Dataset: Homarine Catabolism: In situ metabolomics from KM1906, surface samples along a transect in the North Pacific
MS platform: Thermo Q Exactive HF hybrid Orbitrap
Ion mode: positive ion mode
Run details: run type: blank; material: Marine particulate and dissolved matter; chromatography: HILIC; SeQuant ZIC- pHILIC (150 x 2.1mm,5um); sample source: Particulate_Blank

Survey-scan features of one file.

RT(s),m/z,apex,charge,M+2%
688,124.100,6.0e4,-,-
688,280.927,4.8e4,-,-
688,84.056,3.2e4,-,-
688,181.123,2.9e4,-,-
688,75.100,1.4e5,-,-
688,132.102,9.6e4,-,-
688,154.100,9.0e4,-,-
688,169.046,5.1e4,-,-
688,108.081,2.9e4,-,-
688,192.062,2.8e4,-,-
689,111.069,7.8e4,-,-
689,91.042,4.1e4,-,-
690,275.091,3.2e4,-,-
691,353.936,9.2e4,-,-
691,100.113,7.1e4,-,-
692,116.107,9.8e4,-,-
692,324.077,5.6e4,-,-
692,139.988,2.9e4,-,-
693,95.050,1.0e5,-,-
693,166.098,6.0e4,-,-
693,161.096,3.6e4,-,-
694,156.138,6.0e4,-,-
694,102.128,5.6e4,-,-
694,216.063,3.3e4,-,-
695,87.092,6.7e4,-,-
695,297.049,5.2e4,-,-
695,67.042,3.2e4,-,-
695,444.380,3.1e4,-,-
695,343.154,3.0e4,-,-
696,90.056,1.1e5,-,-
696,272.970,3.8e4,-,-
697,86.061,1.6e5,-,-
697,111.056,4.8e4,-,-
697,96.056,3.1e4,-,-
698,169.080,6.1e4,-,-
698,253.078,5.5e4,-,-
698,148.106,5.3e4,-,-
698,227.289,4.7e4,-,-
698,120.056,3.9e4,-,-
698,204.117,3.7e4,-,-
698,228.232,3.7e4,-,-
698,229.199,3.1e4,-,-
698,419.316,3.0e4,-,-
699,337.153,1.4e5,-,-
699,355.164,6.2e4,-,-
699,325.113,5.7e4,-,-
699,301.132,4.6e4,-,-
699,564.130,3.8e4,-,-
699,101.028,3.4e4,-,-
699,133.059,1.0e5,-,-
699,365.093,9.1e4,1,-
699,434.138,4.5e4,-,-
699,127.039,4.3e4,-,-
699,290.269,4.0e4,-,-
699,181.048,3.8e4,-,-
699,376.130,3.8e4,-,-
699,394.007,3.1e4,-,-
700,151.070,1.2e5,-,-
700,102.046,1.0e5,-,-
700,89.042,9.5e4,-,-
700,382.130,9.3e4,-,-
700,278.995,6.6e4,-,-
700,240.142,4.2e4,-,-
700,418.160,3.8e4,-,-
700,167.154,3.4e4,-,-
700,80.980,3.3e4,-,-
700,87.045,3.2e4,-,-
700,238.052,2.9e4,-,-
701,135.102,5.2e4,-,-
701,413.110,3.9e4,-,-
701,97.029,3.5e4,-,-
702,194.118,1.1e5,-,-
702,376.143,6.6e4,-,-
702,186.107,6.5e4,-,-
702,105.074,5.1e4,-,-
702,379.131,4.3e4,-,-
702,310.045,4.0e4,-,-
702,360.180,3.9e4,-,-
702,374.195,3.8e4,-,-
702,180.073,3.5e4,-,-
702,85.029,3.2e4,-,-
702,108.081,2.8e4,-,-
703,371.187,1.8e5,-,-
703,76.040,1.1e5,-,-
703,180.062,8.0e4,-,-
703,416.052,7.1e4,-,-
703,160.181,6.5e4,-,-
703,112.051,4.3e4,-,-
703,339.264,4.3e4,-,-
703,145.050,3.9e4,-,-
704,354.099,5.9e4,-,-
704,175.071,5.5e4,-,-
704,282.030,2.9e4,-,-
704,439.995,2.9e4,-,-
705,341.104,5.5e4,-,-
705,227.292,3.9e4,-,-
705,142.048,3.7e4,-,-
705,416.979,3.5e4,-,-
705,181.122,3.0e4,-,-
706,202.180,7.9e4,-,-
